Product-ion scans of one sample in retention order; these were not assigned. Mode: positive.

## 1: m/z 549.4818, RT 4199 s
121.0884 (I=120) 123.1164 (I=228) 135.0084 (I=161) 137.0350 (I=182) 149.1299 (I=173) 151.0672 (I=116) 163.1086 (I=82) 211.1407 (I=458) 219.1447 (I=194) 237.1537 (I=999) 239.1466 (I=522) 247.2260 (I=182) 265.1663 (I=796) 285.1978 (I=129) 293.2556 (I=147) 313.2516 (I=392) 321.3195 (I=144) 475.5051 (I=217)

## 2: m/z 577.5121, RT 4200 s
121.1127 (I=28) 135.0419 (I=59) 137.0769 (I=30) 149.0976 (I=41) 151.1577 (I=34) 221.2636 (I=33) 237.2047 (I=49) 239.1714 (I=230) 247.1887 (I=103) 264.1982 (I=33) 265.2266 (I=488) 266.1758 (I=47) 313.2563 (I=95) 319.3176 (I=39) 320.2431 (I=42) 321.2487 (I=85) 503.4576 (I=67) 577.5204 (I=999)

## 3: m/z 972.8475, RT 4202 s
565.6018 (I=246) 601.6363 (I=539) 605.6047 (I=223) 609.8912 (I=316) 623.3475 (I=346) 627.5589 (I=457) 651.6031 (I=695) 671.5276 (I=226) 673.4545 (I=635) 679.5944 (I=296) 690.6893 (I=249) 692.7736 (I=295) 704.9464 (I=224) 884.8969 (I=532) 911.2480 (I=257) 914.9406 (I=385) 954.9823 (I=999) 955.9866 (I=308)

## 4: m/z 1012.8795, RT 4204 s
537.2146 (I=249) 730.5109 (I=231) 735.6046 (I=261) 742.9552 (I=271) 756.6014 (I=630) 784.5872 (I=178) 785.5704 (I=246) 866.5631 (I=300) 884.6420 (I=186) 894.8964 (I=292) 908.7900 (I=223) 915.7977 (I=540) 936.9547 (I=219) 952.8190 (I=407) 954.4463 (I=494) 976.8889 (I=211) 994.9352 (I=788) 995.9011 (I=999)

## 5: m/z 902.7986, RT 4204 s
601.5189 (I=257) 602.5527 (I=839) 603.5095 (I=999) 604.5118 (I=321) 605.5315 (I=348) 867.7958 (I=93) 884.9034 (I=72) 885.7678 (I=887)

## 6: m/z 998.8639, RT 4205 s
311.1907 (I=99) 329.1672 (I=106) 467.3146 (I=243) 603.6037 (I=109) 653.5844 (I=120) 679.5428 (I=133) 716.5424 (I=119) 743.7670 (I=119) 813.0133 (I=111) 831.0157 (I=229) 838.8062 (I=114) 845.8593 (I=119) 866.7791 (I=123) 875.2296 (I=108) 906.9072 (I=133) 938.8391 (I=161) 940.8718 (I=179) 980.9669 (I=999)

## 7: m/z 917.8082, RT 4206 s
552.6171 (I=50) 601.5891 (I=190) 602.5654 (I=330) 603.6857 (I=139) 604.5303 (I=251) 616.9417 (I=51) 617.6422 (I=442) 618.5480 (I=999) 619.5394 (I=156) 620.5695 (I=240) 660.6906 (I=52) 661.5923 (I=76) 858.7961 (I=48) 864.8135 (I=58) 882.7708 (I=404) 899.7794 (I=208) 900.7866 (I=982) 917.8043 (I=235)

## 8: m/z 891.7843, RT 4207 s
574.6752 (I=60) 575.5984 (I=112) 576.5701 (I=278) 577.5582 (I=176) 578.5651 (I=275) 591.4957 (I=241) 592.4843 (I=505) 593.5634 (I=143) 594.5608 (I=176) 600.5127 (I=59) 604.6177 (I=43) 617.5591 (I=370) 618.5023 (I=934) 619.5427 (I=89) 620.6151 (I=82) 856.7316 (I=424) 873.6597 (I=256) 874.6877 (I=999)

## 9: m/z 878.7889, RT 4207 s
575.5237 (I=72) 576.5351 (I=215) 577.4996 (I=420) 578.5124 (I=778) 579.5153 (I=792) 580.5343 (I=538) 581.6227 (I=278) 597.4503 (I=200) 599.5581 (I=149) 602.5435 (I=190) 603.5588 (I=543) 604.5179 (I=870) 605.5204 (I=602) 606.4903 (I=116) 623.5001 (I=225) 843.7257 (I=164) 860.7323 (I=211) 861.7336 (I=999)

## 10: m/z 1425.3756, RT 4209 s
324.8598 (I=143) 327.8301 (I=161) 341.1882 (I=155) 341.8511 (I=62) 355.1283 (I=140) 356.0942 (I=732) 371.3494 (I=40) 429.1537 (I=999) 503.1129 (I=144) 504.1501 (I=322) 874.2352 (I=222) 1186.3944 (I=103) 1392.3973 (I=332)

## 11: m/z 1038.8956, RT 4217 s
485.3519 (I=90) 551.6825 (I=145) 630.6949 (I=105) 688.7062 (I=119) 730.8176 (I=77) 743.8834 (I=92) 770.5170 (I=92) 782.3025 (I=130) 786.9285 (I=160) 872.5392 (I=99) 896.7539 (I=195) 962.4812 (I=95) 964.9791 (I=85) 978.0243 (I=79) 978.7242 (I=94) 1003.1998 (I=90) 1020.7485 (I=999) 1021.8906 (I=148)

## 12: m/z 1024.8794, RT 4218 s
467.5212 (I=196) 599.4791 (I=210) 613.5245 (I=207) 679.5918 (I=452) 744.7489 (I=229) 751.2856 (I=240) 816.9240 (I=306) 839.8130 (I=228) 880.7621 (I=266) 884.1191 (I=232) 919.8038 (I=243) 924.8540 (I=305) 946.6675 (I=225) 947.9454 (I=413) 950.0730 (I=234) 962.7423 (I=259) 1006.9152 (I=999) 1007.7263 (I=722)

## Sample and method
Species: Mus musculus
Run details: material: lung; strain: C57BL/6J; method: LC-MS/MS lipidomics, HSS T3 column, Velos Orbitrap, positive mode
Project: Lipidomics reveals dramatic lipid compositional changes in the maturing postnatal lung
